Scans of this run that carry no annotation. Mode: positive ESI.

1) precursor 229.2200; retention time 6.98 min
# TOP
229.216
# HIGH
82.074, 89.062, 109.100, 187.169, 212.032
# MID
85.115, 103.077, 158.960, 183.103, 185.189
# LOW
210.119

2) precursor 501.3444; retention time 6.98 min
# TOP
501.342
# HIGH
427.299
# MID
169.103, 203.187, 224.891, 247.105, 247.933, 257.141, 261.197, 281.041, 292.080, 303.376, 339.898, 345.068, 352.880, 368.889, 408.931, 428.311, 444.344, 454.293, 483.230, 484.141, 487.257, 491.267, 492.736, 498.453, 499.284, 499.373
# LOW
437.825

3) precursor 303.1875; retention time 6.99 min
# TOP
303.185
# MID
232.067, 267.163, 268.168, 285.170, 285.287
# LOW
121.053, 250.871, 256.087, 256.896, 257.235, 260.002, 265.202

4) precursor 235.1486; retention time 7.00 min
# TOP
223.051
# HIGH
111.114, 121.027, 174.929, 190.969, 203.064, 211.953, 222.134, 224.047, 230.963
# MID
97.104, 131.006, 167.028, 206.059, 223.021

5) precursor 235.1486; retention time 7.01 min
# TOP
223.047, 235.145
# HIGH
95.086, 97.099, 112.028, 121.031, 149.019
# MID
131.001, 167.022, 167.034, 171.017, 205.037
# LOW
224.774

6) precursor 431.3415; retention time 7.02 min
# TOP
339.293, 413.324
# HIGH
131.071
# MID
87.048, 115.084, 121.100, 149.132, 175.967, 181.123, 187.000, 189.042, 229.045, 259.080, 265.254, 269.173, 305.904, 321.117, 329.243, 339.256, 340.193, 340.288, 345.082, 364.866, 368.871, 377.126, 379.208, 397.256, 397.325, 413.238, 413.388, 414.145, 414.336, 415.333, 416.695, 425.711
# LOW
276.945

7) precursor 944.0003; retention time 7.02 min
# TOP
943.989
# MID
205.041, 324.195, 423.793, 428.832, 500.505, 509.242, 527.841, 590.269, 755.825, 790.609, 851.947, 884.054, 903.983, 916.751, 937.720, 941.624
# LOW
278.078, 453.316, 469.278, 573.283, 639.354, 659.408, 687.395, 710.299, 732.319, 736.368, 769.493, 777.525, 779.565, 799.712, 835.142, 889.508, 905.544, 929.662, 938.952

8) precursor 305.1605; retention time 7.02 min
# TOP
305.158
# MID
137.062, 164.085, 263.151, 267.091, 286.992, 287.291, 303.177

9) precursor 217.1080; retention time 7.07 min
# TOP
206.623, 215.084
# MID
99.045

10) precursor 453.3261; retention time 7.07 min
# TOP
227.132, 310.310, 314.831, 384.011, 388.842, 392.854, 407.163, 429.340, 443.805, 451.304
# HIGH
223.133, 259.154, 263.071, 278.294, 292.102, 293.170, 301.136, 309.219, 330.386, 360.366, 385.163, 425.324, 451.242
# MID
85.044, 328.024, 348.160, 384.194, 387.228

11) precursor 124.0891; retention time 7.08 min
# TOP
124.090
# HIGH
122.041

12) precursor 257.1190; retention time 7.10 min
# TOP
88.074, 147.089, 169.010, 193.193, 195.143, 200.196, 205.031, 236.023, 238.249, 239.146, 239.239, 246.257, 255.133
# HIGH
167.007, 167.994, 206.995, 224.055, 237.118, 254.066
# MID
197.211, 206.004, 232.203, 246.911

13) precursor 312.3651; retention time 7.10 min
# TOP
312.361
# MID
175.940, 194.971, 223.926, 249.097, 274.928, 301.898
# LOW
215.850, 225.075, 268.162, 298.797, 310.166

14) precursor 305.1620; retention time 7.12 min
# TOP
305.160
# MID
121.104, 136.077, 218.107, 240.876, 258.157, 285.280, 303.170

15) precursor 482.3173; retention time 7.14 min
# TOP
482.316
# MID
271.922, 350.954, 479.303, 479.790, 480.310, 480.807
# LOW
89.061, 123.115, 133.083, 177.111, 188.100, 199.088, 210.113, 231.092, 235.207, 239.159, 241.261, 256.875, 258.972, 265.103, 283.123, 289.159, 321.115, 329.883, 352.746, 377.281, 393.235, 408.310, 418.312, 419.217, 465.877, 480.754

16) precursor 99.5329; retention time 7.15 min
# TOP
79.019, 88.023, 97.029
# MID
82.012
# LOW
88.103

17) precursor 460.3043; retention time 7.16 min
# TOP
460.300
# HIGH
457.803
# MID
133.085, 268.259, 269.260, 285.285, 353.374, 359.184, 366.824, 367.834, 370.394, 403.318, 405.363, 431.915, 457.315, 458.292, 458.330
# LOW
134.092, 139.016, 174.996, 248.087, 289.206, 329.313, 330.059, 385.173, 394.824, 409.175, 412.850, 427.282, 427.317, 435.279, 441.375, 444.236, 445.363, 449.307, 451.315

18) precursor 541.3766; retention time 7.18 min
# TOP
541.372
# LOW
85.101, 133.084, 154.094, 177.105, 177.145, 244.212, 251.085, 256.138, 265.164, 277.095, 280.928, 287.146, 308.914, 313.202, 327.191, 351.167, 351.379, 353.114, 369.047, 369.897, 370.899, 395.337, 417.223, 458.336, 464.155, 466.350, 494.810, 497.005, 497.330, 520.821, 538.411, 538.540

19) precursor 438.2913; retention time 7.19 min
# TOP
438.286
# HIGH
273.136
# MID
135.123, 181.014, 188.125, 194.911, 206.155, 230.930, 237.114, 251.091, 255.237, 277.088, 286.298, 288.161, 293.192, 295.199, 297.202, 311.100, 311.194, 314.381, 328.912, 330.204, 331.229, 338.295, 340.900, 353.205, 396.352, 400.330, 400.675, 421.814, 423.197, 435.780, 436.286

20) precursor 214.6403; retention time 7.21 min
# TOP
85.105, 167.020, 185.038, 212.133
# HIGH
109.098, 137.027, 174.967

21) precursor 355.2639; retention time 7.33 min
# TOP
355.264
# MID
90.052, 109.101, 135.118, 268.984, 288.197, 301.273, 308.901, 321.257, 331.300, 337.200, 337.306, 338.202, 339.256, 339.286, 353.296
# LOW
165.164, 165.204

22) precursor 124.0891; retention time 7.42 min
# TOP
124.086
# MID
107.061

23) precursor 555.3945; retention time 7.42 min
# TOP
555.387
# MID
123.118, 227.053, 245.129, 269.114, 270.118, 274.143, 282.072, 287.142, 294.199, 309.283, 311.256, 347.797, 350.670, 362.869, 373.722, 380.989, 383.208, 387.185, 397.273, 418.969, 422.840, 426.894, 428.873, 446.251, 450.827, 475.208, 516.285, 536.763, 539.320, 540.436, 543.314, 548.364, 552.727
# LOW
291.266, 541.377

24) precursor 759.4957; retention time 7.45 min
# TOP
759.486
# MID
280.107, 284.269, 311.289, 490.743, 502.783, 620.317, 756.433, 757.453, 757.943
# LOW
213.158, 263.095, 269.870, 283.025, 329.077, 374.016, 392.825, 443.250, 497.213, 522.292, 553.156, 558.278, 583.480, 584.812, 589.247, 594.692, 670.869, 677.488, 677.911, 698.337, 706.911, 729.681, 753.331, 756.522

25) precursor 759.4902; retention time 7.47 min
# TOP
759.489
# HIGH
339.065, 757.558
# MID
86.097, 100.947, 178.113, 259.086, 265.169, 295.116, 311.149, 351.239, 410.943, 411.233, 420.231, 423.113, 445.307, 466.879, 485.324, 501.330, 508.735, 511.344, 559.284, 569.352, 584.375, 595.366, 614.353, 626.737, 639.404, 646.669, 676.728, 704.443, 726.810, 738.393, 742.519, 755.520, 757.985

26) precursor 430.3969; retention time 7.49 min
# TOP
296.294
# HIGH
297.295, 430.396
# MID
89.064, 251.091, 299.247, 300.247, 307.186, 308.919, 324.377, 341.298, 344.102, 354.349, 355.335, 378.018, 385.180, 412.809, 413.349, 416.107
# LOW
154.169, 194.909, 208.978, 300.966

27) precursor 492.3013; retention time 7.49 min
# TOP
123.119, 164.067, 209.080, 218.121, 225.094, 229.089, 289.227, 337.111, 363.166, 391.195, 401.234, 402.854, 470.492, 474.909, 490.798
# HIGH
309.272, 420.244, 459.224, 475.823, 485.755
# MID
386.769

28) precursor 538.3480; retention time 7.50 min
# TOP
538.342
# HIGH
515.310, 535.419
# MID
138.033, 177.115, 191.040, 206.988, 207.057, 251.170, 277.099, 309.275, 325.875, 392.242, 430.772, 441.101, 441.374, 456.793, 459.268, 477.418, 490.780, 503.738, 507.690, 508.816, 516.820, 519.970, 522.417, 535.289, 535.327, 535.455

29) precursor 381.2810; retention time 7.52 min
# TOP
161.134, 185.063, 283.271, 321.201, 326.922, 362.888, 365.317, 375.400, 379.274
# HIGH
199.063

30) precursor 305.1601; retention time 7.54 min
# TOP
305.157
# MID
156.988, 257.068
# LOW
124.034, 272.923

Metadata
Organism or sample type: Homo sapiens
Instrument: maXis
Study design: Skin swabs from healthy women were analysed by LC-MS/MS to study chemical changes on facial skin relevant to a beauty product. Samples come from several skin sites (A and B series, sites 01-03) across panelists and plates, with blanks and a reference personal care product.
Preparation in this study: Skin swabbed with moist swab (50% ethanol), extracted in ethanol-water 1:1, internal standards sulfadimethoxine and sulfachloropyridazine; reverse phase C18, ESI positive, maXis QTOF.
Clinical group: healthy
Extract: ethanol-water 1:1
Method: C18 reverse phase, ESI positive, maXis
Material: facial skin swab
Project: Shiseido skin samples
Tags: skin, beauty products
